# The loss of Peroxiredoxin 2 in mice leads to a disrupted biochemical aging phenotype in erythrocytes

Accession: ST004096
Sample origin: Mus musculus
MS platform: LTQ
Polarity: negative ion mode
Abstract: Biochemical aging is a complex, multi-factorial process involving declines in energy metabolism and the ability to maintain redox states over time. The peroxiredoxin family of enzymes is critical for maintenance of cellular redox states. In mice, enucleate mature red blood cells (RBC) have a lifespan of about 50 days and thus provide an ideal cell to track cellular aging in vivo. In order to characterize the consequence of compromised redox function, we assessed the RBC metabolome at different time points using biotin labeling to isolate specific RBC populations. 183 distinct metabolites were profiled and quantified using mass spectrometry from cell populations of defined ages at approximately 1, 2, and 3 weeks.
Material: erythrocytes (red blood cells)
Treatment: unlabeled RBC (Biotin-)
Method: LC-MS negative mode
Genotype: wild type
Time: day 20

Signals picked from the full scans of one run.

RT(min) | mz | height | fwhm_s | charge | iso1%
4.06 | 158.3 | 3.4e6 | 3 | 1 | 9
4.06 | 157.5 | 7.8e5 | 3 | - | -
4.06 | 204.1 | 2.4e4 | 2 | 1 | 20
4.06 | 219.2 | 1.4e4 | 3 | - | -
4.07 | 156.5 | 5.7e4 | 2 | - | -
4.07 | 219.9 | 1.3e4 | 3 | 1 | 26
4.11 | 143.2 | 5.6e4 | 3 | 1 | 15
4.11 | 664.3 | 2.3e4 | 2 | 1 | 38
4.34 | 106.4 | 2.3e4 | 10 | - | -
4.36 | 122.4 | 1.7e4 | 5 | - | -
4.39 | 512.2 | 8.9e4 | 2 | 1 | 28
4.39 | 228.9 | 2.6e4 | 9 | - | -
4.46 | 347.9 | 3.9e4 | 2 | 1 | 16
4.61 | 157.2 | 7.3e4 | 2 | - | -
4.61 | 211.1 | 2.0e4 | 2 | 1 | 23
4.65 | 293.1 | 2.2e5 | 2 | 1 | 19
4.69 | 243.2 | 2.8e5 | 2 | 1 | 14
4.72 | 375.0 | 2.1e4 | 2 | 1 | 30
4.75 | 305.1 | 4.0e4 | 2 | 1 | 19
4.77 | 145.0 | 4.9e4 | 131 | - | -
4.80 | 424.8 | 5.8e4 | 2 | 1 | 13
4.80 | 362.9 | 2.7e4 | 2 | - | -
4.82 | 311.2 | 2.5e4 | 2 | - | -
4.84 | 299.3 | 1.6e4 | 2 | 1 | 18
4.86 | 313.2 | 4.3e4 | 2 | 1 | 19
4.87 | 106.3 | 3.0e4 | 3 | - | -
4.92 | 106.2 | 2.9e4 | 2 | - | -
4.92 | 228.4 | 1.7e4 | 2 | - | -
4.92 | 381.3 | 1.3e4 | 2 | 1 | 27
4.93 | 190.3 | 6.4e6 | 2 | 1 | 10
4.93 | 189.6 | 1.6e6 | 2 | - | -
4.93 | 236.1 | 2.6e4 | 2 | 1 | 28
4.93 | 235.3 | 1.7e4 | 2 | - | -
4.93 | 380.2 | 1.3e4 | 2 | - | -
4.94 | 188.5 | 1.9e5 | 2 | - | -
4.94 | 257.3 | 1.5e4 | 2 | 1 | 19
4.94 | 187.3 | 1.4e4 | 2 | - | -
4.96 | 171.2 | 4.8e4 | 3 | - | -
4.96 | 297.3 | 1.4e4 | 2 | - | -
5.01 | 645.1 | 2.0e4 | 2 | 1 | 32
5.02 | 412.9 | 2.7e4 | 2 | 1 | 12
5.02 | 339.2 | 2.6e4 | 2 | 1 | 16
5.02 | 474.7 | 4.6e4 | 3 | 1 | 12
5.06 | 407.4 | 2.3e4 | 2 | 1 | 28
5.07 | 279.2 | 2.9e4 | 2 | 1 | 19
5.07 | 291.9 | 2.7e4 | 1 | - | -
5.07 | 211.2 | 1.6e4 | 2 | - | -
5.08 | 271.2 | 4.0e4 | 2 | 1 | 20
5.08 | 377.8 | 2.1e4 | 1 | - | -
5.08 | 339.2 | 6.5e4 | 2 | 1 | 29
5.10 | 377.8 | 3.3e4 | 2 | 1 | 12
5.10 | 330.7 | 2.1e4 | 2 | - | -
5.10 | 316.3 | 1.5e4 | 2 | - | -
5.11 | 341.2 | 2.4e4 | 2 | 1 | 23
5.12 | 277.1 | 3.1e5 | 2 | 1 | 16
5.12 | 338.7 | 1.3e5 | 2 | 1 | 17
5.12 | 337.8 | 2.6e4 | 2 | - | -
5.12 | 106.1 | 1.5e4 | 7 | - | -
5.13 | 149.2 | 3.2e4 | 2 | - | -
5.13 | 353.2 | 1.9e4 | 2 | 1 | 29
5.14 | 249.2 | 1.9e5 | 2 | 1 | 17
5.14 | 310.9 | 1.6e5 | 2 | 1 | 18
5.14 | 310.2 | 2.6e4 | 2 | - | -
5.14 | 194.2 | 2.3e4 | 2 | - | -
5.15 | 742.2 | 3.5e4 | 2 | 1 | 42
5.16 | 362.8 | 1.8e4 | 3 | - | -
5.18 | 317.2 | 1.8e5 | 2 | - | -
5.18 | 367.3 | 6.2e4 | 3 | 1 | 26
5.18 | 726.2 | 2.4e4 | 2 | 1 | 30
5.18 | 379.2 | 1.6e4 | 3 | - | -
5.18 | 266.4 | 1.5e4 | 2 | - | -
5.18 | 290.2 | 1.8e4 | 2 | - | -
5.20 | 402.1 | 2.6e4 | 3 | - | -
5.20 | 463.8 | 2.3e4 | 2 | 1 | 44
5.20 | 241.2 | 1.5e4 | 3 | - | -
5.20 | 463.2 | 1.3e4 | 2 | - | -
5.21 | 381.3 | 2.2e5 | 3 | 1 | 22
5.21 | 222.4 | 2.5e4 | 2 | 1 | 24
5.21 | 399.2 | 1.3e4 | 2 | - | -
5.22 | 199.2 | 3.0e5 | 2 | 1 | 13
5.23 | 367.3 | 2.2e4 | 2 | - | -
5.23 | 106.0 | 1.3e4 | 4 | - | -
5.24 | 646.1 | 8.8e4 | 2 | 1 | 34
5.24 | 632.1 | 1.7e4 | 2 | 1 | 31
5.25 | 474.6 | 4.0e4 | 2 | - | -
5.25 | 412.1 | 2.3e4 | 1 | - | -
5.25 | 269.3 | 2.1e4 | 5 | - | -
5.25 | 295.3 | 1.7e4 | 5 | - | -
5.25 | 444.8 | 1.6e4 | 3 | - | -
5.26 | 456.4 | 7.5e5 | 2 | - | -
5.26 | 457.8 | 1.2e5 | 3 | 1 | 8
5.26 | 412.9 | 1.1e5 | 2 | 1 | 26
5.26 | 395.3 | 3.6e4 | 4 | 1 | 25
5.26 | 473.9 | 3.0e4 | 3 | - | -
5.26 | 443.3 | 1.6e4 | 2 | - | -
5.26 | 289.2 | 1.5e4 | 5 | - | -
5.26 | 453.3 | 1.4e4 | 2 | - | -
5.26 | 488.2 | 1.4e4 | 3 | - | -
5.26 | 455.6 | 3.8e4 | 3 | - | -
5.26 | 265.2 | 3.2e4 | 2 | 1 | 17
